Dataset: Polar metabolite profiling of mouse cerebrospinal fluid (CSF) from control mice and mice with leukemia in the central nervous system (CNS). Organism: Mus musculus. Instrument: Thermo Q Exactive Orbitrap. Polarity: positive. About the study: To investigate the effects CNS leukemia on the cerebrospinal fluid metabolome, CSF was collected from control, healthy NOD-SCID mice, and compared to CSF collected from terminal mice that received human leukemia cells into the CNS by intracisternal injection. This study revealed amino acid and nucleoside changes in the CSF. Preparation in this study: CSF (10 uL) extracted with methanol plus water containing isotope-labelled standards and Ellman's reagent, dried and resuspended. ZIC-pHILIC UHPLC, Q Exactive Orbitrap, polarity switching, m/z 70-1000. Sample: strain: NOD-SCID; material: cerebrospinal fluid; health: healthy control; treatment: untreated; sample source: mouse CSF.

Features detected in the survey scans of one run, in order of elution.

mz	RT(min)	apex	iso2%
478.793	17.79	5.3e5	-
228.909	17.79	5.1e5	-
80.954	17.79	2.6e5	-
496.829	17.79	2.3e5	-
226.936	17.79	2.2e5	-
518.811	17.79	2.2e5	-
646.757	17.79	2.0e5	-
562.774	17.79	1.8e5	-
558.829	17.79	1.8e5	-
358.880	17.79	1.4e5	-
414.819	17.79	1.3e5	-
374.891	17.79	1.2e5	-
88.076	17.82	1.7e6	-
115.123	17.82	1.6e6	-
180.964	17.82	3.3e5	-
128.994	17.82	2.2e5	-
686.774	17.82	1.8e5	-
540.793	17.82	1.7e5	-
266.865	17.84	2.0e6	-
200.894	17.84	7.6e5	-
350.847	17.84	4.5e5	-
434.829	17.84	3.3e5	-
268.863	17.84	2.9e5	-
202.921	17.84	2.1e5	-
328.865	17.84	1.4e5	-
162.899	17.87	5.7e5	-
412.847	17.87	1.8e5	-
144.935	17.87	1.3e5	-
94.929	17.90	4.8e5	-
140.971	17.90	4.4e5	-
98.096	17.90	2.9e5	-
144.138	17.90	2.9e5	-
186.196	17.90	2.5e5	-
176.875	17.90	2.3e5	-
282.839	17.90	1.7e5	-
141.138	17.92	7.3e5	-
243.980	17.92	2.2e5	-
322.831	17.92	1.4e5	-
429.239	18.01	1.4e5	-
210.089	18.01	1.3e5	-
144.065	18.03	4.6e5	-
332.161	18.03	1.6e5	-
115.123	18.06	2.3e6	-
87.092	18.06	1.0e6	-
143.154	18.06	7.5e5	-
158.165	18.06	5.3e5	-
140.126	18.06	1.9e5	-
421.173	18.06	1.7e5	-
132.077	18.11	5.9e5	-
440.942	18.11	3.6e5	-
231.097	18.11	2.5e5	-
249.107	18.11	2.4e5	-
219.097	18.11	1.4e5	-
145.170	18.39	1.9e5	-
117.138	18.41	1.8e5	-
144.065	18.47	5.4e5	-
212.084	18.55	1.2e5	-
316.187	18.55	1.2e5	-
115.123	18.58	2.4e6	-
133.133	18.61	1.7e5	-
132.077	18.93	1.6e6	-
202.068	18.93	3.2e5	-
208.118	18.93	2.1e5	-
194.092	18.93	1.3e5	-
207.074	18.99	1.5e6	-
203.102	18.99	1.3e6	-
175.119	18.99	1.3e6	-
173.092	18.99	1.1e6	-
249.108	18.99	9.1e5	-
147.076	18.99	8.4e5	-
130.050	18.99	7.5e5	-
231.097	18.99	7.5e5	-
267.095	18.99	6.1e5	-
219.097	18.99	4.7e5	-
189.087	18.99	4.6e5	-
445.977	18.99	3.3e5	-
185.127	18.99	2.9e5	-
187.107	18.99	2.6e5	-
194.102	18.99	2.4e5	-
235.080	18.99	2.3e5	-
184.060	18.99	1.5e5	-
207.073	19.51	1.1e6	-
132.077	19.51	1.0e6	-
203.102	19.51	7.8e5	-
175.119	19.51	7.4e5	-
249.107	19.51	5.8e5	-
147.076	19.51	4.9e5	-
231.097	19.51	4.0e5	-
219.097	19.51	3.1e5	-
189.087	19.51	2.6e5	-
267.095	19.51	2.3e5	-
263.123	19.51	2.2e5	-
445.977	19.51	1.8e5	-
233.113	19.51	1.7e5	-
194.102	19.51	1.7e5	-
440.942	19.62	4.0e5	-
380.873	19.64	1.3e5	-
144.065	20.14	4.0e5	-
132.077	20.16	2.5e5	-
128.953	20.36	1.6e6	-
143.039	20.44	1.3e6	-
